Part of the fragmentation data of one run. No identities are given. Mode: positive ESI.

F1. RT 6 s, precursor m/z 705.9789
ABUNDANT (40-100%) at m/z 644.010 705.981.
LESS ABUNDANT (10-40%) at m/z 602.026.
LOW ABUNDANCE (0-10%) at m/z 135.002 582.021 622.034 645.009 685.966.

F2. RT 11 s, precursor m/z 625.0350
ABUNDANT (40-100%) at m/z 622.029.
LESS ABUNDANT (10-40%) at m/z 540.005 623.032.
LOW ABUNDANCE (0-10%) at m/z 477.990 558.016.

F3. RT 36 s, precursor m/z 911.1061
ABUNDANT (40-100%) at m/z 159.028 290.087 291.070.
LESS ABUNDANT (10-40%) at m/z 292.073.
LOW ABUNDANCE (0-10%) at m/z 137.045 160.030 293.091 306.086 313.054 644.009.

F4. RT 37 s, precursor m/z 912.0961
ABUNDANT (40-100%) at m/z 159.027 291.071.
LESS ABUNDANT (10-40%) at m/z 290.087 292.072.
LOW ABUNDANCE (0-10%) at m/z 160.029 306.083 644.010.

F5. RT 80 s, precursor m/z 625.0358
ABUNDANT (40-100%) at m/z 622.029.
LESS ABUNDANT (10-40%) at m/z 540.006 623.032.
LOW ABUNDANCE (0-10%) at m/z 477.989 558.016.

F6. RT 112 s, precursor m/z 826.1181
ABUNDANT (40-100%) at m/z 622.030.
LESS ABUNDANT (10-40%) at m/z 188.071 203.052 205.099 644.013.
LOW ABUNDANCE (0-10%) at m/z 189.073 206.095 623.029.

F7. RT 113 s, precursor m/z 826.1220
ABUNDANT (40-100%) at m/z 188.071 622.030.
LESS ABUNDANT (10-40%) at m/z 203.053 205.098 623.033.
LOW ABUNDANCE (0-10%) at m/z 189.076 644.011.

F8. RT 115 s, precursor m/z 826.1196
ABUNDANT (40-100%) at m/z 622.029.
LESS ABUNDANT (10-40%) at m/z 188.071 203.052 205.096 623.032.
LOW ABUNDANCE (0-10%) at m/z 189.076 644.004.

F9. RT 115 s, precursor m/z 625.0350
ABUNDANT (40-100%) at m/z 622.029.
LESS ABUNDANT (10-40%) at m/z 540.007 623.032.
LOW ABUNDANCE (0-10%) at m/z 477.990 558.017.

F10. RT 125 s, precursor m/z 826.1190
ABUNDANT (40-100%) at m/z 188.071 622.028.
LESS ABUNDANT (10-40%) at m/z 203.053 623.031 644.011.
LOW ABUNDANCE (0-10%) at m/z 135.002 189.072 205.098 206.103 249.064.

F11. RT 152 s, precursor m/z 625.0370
ABUNDANT (40-100%) at m/z 622.029.
LESS ABUNDANT (10-40%) at m/z 540.006 623.032.
LOW ABUNDANCE (0-10%) at m/z 477.989 558.018.

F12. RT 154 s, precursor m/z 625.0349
ABUNDANT (40-100%) at m/z 622.029.
LESS ABUNDANT (10-40%) at m/z 540.006 623.033.
LOW ABUNDANCE (0-10%) at m/z 477.990 558.017.

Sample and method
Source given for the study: food metagenome
Acquired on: maXis
Preparation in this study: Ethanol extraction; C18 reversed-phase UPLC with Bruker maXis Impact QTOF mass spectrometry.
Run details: extract: ethanol; method: C18 RP-UPLC, Bruker maXis Impact QTOF; material: food
Dataset: ONR - Human Diet - QTOF
